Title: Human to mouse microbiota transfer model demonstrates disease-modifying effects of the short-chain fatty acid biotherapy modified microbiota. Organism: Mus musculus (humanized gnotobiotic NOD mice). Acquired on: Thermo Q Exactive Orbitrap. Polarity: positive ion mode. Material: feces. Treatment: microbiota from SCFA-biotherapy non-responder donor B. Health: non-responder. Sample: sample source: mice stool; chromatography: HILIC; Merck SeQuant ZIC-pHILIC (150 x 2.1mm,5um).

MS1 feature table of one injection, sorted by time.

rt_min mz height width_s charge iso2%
21.68 423.1981 3.2e6 13 1 -
21.68 260.1496 2.3e6 38 1 -
21.68 211.1447 2.0e6 20 1 -
21.70 130.0865 3.8e6 16 1 -
21.70 252.1346 2.8e6 14 - -
21.70 144.1022 1.9e6 14 - -
21.70 455.2071 1.7e6 18 - -
21.70 256.1292 1.1e6 16 - -
21.73 167.1183 1.5e6 17 - -
21.74 181.1340 3.4e6 22 - -
21.74 254.1503 2.0e6 16 - -
21.76 260.1327 2.6e6 22 1 -
21.79 175.1446 1.4e6 15 - -
21.81 139.0182 3.5e6 512 - -
21.81 354.1818 2.7e6 51 - -
21.81 152.0921 2.0e6 21 - -
21.81 266.1240 1.4e6 34 - -
21.82 117.1024 2.0e6 19 - -
21.84 214.1082 1.5e6 20 1 -
21.85 97.9915 4.2e6 9 - -
21.85 194.1031 2.0e6 29 - -
21.85 432.1497 1.1e6 19 - -
21.87 216.1348 1.5e6 22 - -
21.89 260.1715 1.5e6 14 - -
21.92 453.1351 2.1e6 20 1 -
21.93 234.1342 4.3e6 38 - -
21.95 319.1360 3.3e6 11 - -
21.95 319.1112 1.9e6 16 - -
21.97 327.1365 1.6e6 17 - -
21.98 189.1352 3.7e6 20 1 -
21.98 424.1270 2.0e6 19 1 -
21.98 135.0920 1.4e6 41 - -
22.03 97.9915 4.3e6 8 - -
22.03 345.1469 3.0e6 19 - -
22.05 200.1119 3.8e6 18 1 -
22.05 319.1193 1.3e6 12 - -
22.09 379.1720 2.6e6 21 1 -
22.09 422.1282 2.5e6 19 - -
22.09 303.0819 1.1e6 17 - -
22.11 439.1930 4.4e6 12 1 -
22.12 97.9915 4.0e6 7 - -
22.12 271.1290 1.4e6 38 - -
22.17 275.1719 3.7e6 15 1 6
22.17 247.1295 2.1e6 27 1 -
22.17 337.1722 1.2e6 17 - -
22.19 169.0953 3.2e6 16 1 -
22.19 191.1033 2.4e6 13 1 -
22.20 155.1275 2.0e6 13 - -
22.22 129.1026 2.1e6 21 - -
22.23 358.2008 2.1e6 15 1 -
22.36 304.1504 1.7e6 70 1 -
22.36 201.1240 1.2e6 31 1 -
22.38 241.1190 1.6e6 24 - -
22.62 204.1349 2.7e6 48 1 -
22.99 292.1509 3.1e6 74 - -
22.99 165.1028 1.7e6 46 - -
22.99 235.1084 1.5e6 51 - -
23.17 256.1773 1.8e6 79 - -
23.18 250.1291 4.9e6 40 - -
23.39 146.1291 1.6e6 56 - -
23.41 158.0926 1.1e6 21 - -
23.42 97.9915 4.4e6 36 - -
23.42 116.0708 1.4e6 32 - -
23.44 175.1354 1.7e6 22 - -
23.49 386.2072 2.1e6 20 1 -
23.50 219.1090 2.0e6 21 1 -
23.52 176.1162 2.8e6 23 - -
23.54 175.1036 1.8e6 22 1 -
23.54 175.1318 1.4e6 15 - -
23.54 175.1487 1.2e6 15 - -
23.74 232.1296 1.2e6 66 1 -
23.77 98.0602 1.4e6 9 - -
23.87 97.9915 4.3e6 42 - -
23.89 123.0555 2.9e6 57 1 -
24.00 98.0602 2.2e6 27 - -
24.08 218.1140 4.2e6 77 - -
24.08 258.1566 1.8e6 49 - -
24.36 310.1612 1.2e6 44 1 -
24.63 228.1461 2.5e6 65 1 -
24.79 202.1193 1.8e6 69 1 -
25.37 161.0919 1.5e6 34 - -
25.73 244.1410 2.3e6 74 - -
25.81 137.0713 2.8e6 56 1 -
26.39 97.9915 4.3e6 167 - -
26.58 212.0873 1.1e6 25 - -
27.03 214.1303 1.6e6 39 1 -
27.05 234.0776 4.6e6 85 1 -
27.08 317.1726 3.1e6 7 1 2
27.10 165.0551 2.8e6 9 1 -
27.10 183.0657 2.3e6 9 1 -
27.10 221.1177 1.6e6 9 1 -
27.10 104.0707 1.2e6 18 - -
27.10 203.1074 1.1e6 9 1 -
27.11 161.0969 2.3e6 10 1 -
27.11 277.1803 1.6e6 9 1 -
27.11 294.2067 1.5e6 11 1 -
27.11 312.2173 1.4e6 9 1 -
27.13 102.0915 2.1e6 10 - -
27.13 196.9550 1.5e6 8 - -
27.13 296.2225 1.5e6 8 1 -
27.13 309.1662 1.3e6 11 1 -
27.14 274.9323 1.3e6 7 - -
27.17 171.1133 2.9e6 188 - -
27.24 349.2651 1.5e6 22 1 -
27.34 194.1182 2.3e6 40 - -
27.37 97.9914 1.2e6 6 - -
27.40 144.1386 3.3e6 26 - -
27.42 158.1543 5.1e6 23 - -
27.42 149.0236 4.8e6 30 1 -
27.42 223.0971 3.7e6 19 - -
27.42 278.2131 3.7e6 18 - -
27.42 304.2486 1.3e6 19 - -
27.42 329.0057 1.2e6 11 - -
27.42 275.1755 1.2e6 14 - -
27.42 199.1698 1.1e6 24 - -
27.43 228.1962 5.3e6 25 - -
27.43 383.2176 2.9e6 31 - -
27.43 172.1336 2.7e6 40 1 -
27.43 343.1542 2.4e6 21 - -
27.43 217.1077 1.8e6 39 - -
27.43 209.1653 1.7e6 30 - -
27.43 220.1335 1.7e6 30 - -
27.43 207.1596 1.4e6 28 - -
27.43 253.1916 1.3e6 23 - -
27.43 197.1291 1.2e6 21 - -
27.45 279.1592 4.1e6 18 1 -
27.45 177.0551 3.3e6 27 1 -
27.45 238.1807 1.6e6 23 - -
27.45 234.1855 1.5e6 26 - -
27.45 238.1444 1.3e6 25 - -
27.45 243.2069 1.3e6 17 - -
27.45 272.2589 1.2e6 19 - -
27.45 256.1548 1.2e6 13 - -
27.47 222.1493 3.1e6 24 - -
27.47 172.1700 2.3e6 16 1 -
27.47 155.1182 1.7e6 17 - -
27.47 254.1753 1.2e6 19 - -
27.47 343.2948 1.1e6 12 - -
27.47 85.0640 1.1e6 86 - -
27.47 149.1176 1.1e6 23 - -
27.48 400.2445 4.3e6 35 - -
27.48 682.5203 1.2e6 30 - -
27.50 360.1814 2.5e6 20 - -
27.50 228.2324 1.7e6 22 - -
27.50 316.1890 1.5e6 24 1 -
27.51 497.3382 4.5e6 26 1 -
27.51 475.3258 2.0e6 29 - -
27.51 192.1388 1.6e6 26 - -
27.53 340.2260 2.1e6 29 - -
27.53 393.3124 1.4e6 25 - -
27.56 401.2481 1.1e6 18 - -
27.62 229.1818 1.1e6 26 - -
27.63 227.6775 3.1e6 27 - -
27.63 114.0915 2.0e6 29 - -
27.63 100.0758 1.8e6 35 - -
27.63 123.0555 1.7e6 35 - -
27.63 340.3156 1.5e6 28 - -
27.63 180.1024 1.3e6 26 - -
27.65 225.1966 2.9e6 21 1 12
27.73 340.2036 1.1e6 15 - -
27.85 198.0048 1.3e6 15 - -
27.96 340.1910 1.3e6 6 2 -
28.25 340.3288 1.8e6 13 2 -
28.28 331.2544 4.5e6 21 2 -
28.28 112.0871 2.4e6 23 - -
28.28 213.1783 1.8e6 4 - -
28.28 340.2036 1.3e6 33 2 -
28.30 340.2166 2.6e6 38 2 -
28.31 341.7643 5.6e6 84 - -
28.33 340.3155 1.2e6 30 2 -
28.36 351.7517 2.1e6 23 2 -
28.37 701.4941 3.3e6 36 1 -
28.37 340.1797 1.2e6 20 - -
28.39 340.3028 2.1e6 49 2 -
28.40 351.2506 4.6e6 41 - -
28.48 340.2942 1.6e6 44 - -
29.27 151.0329 1.6e6 24 - -
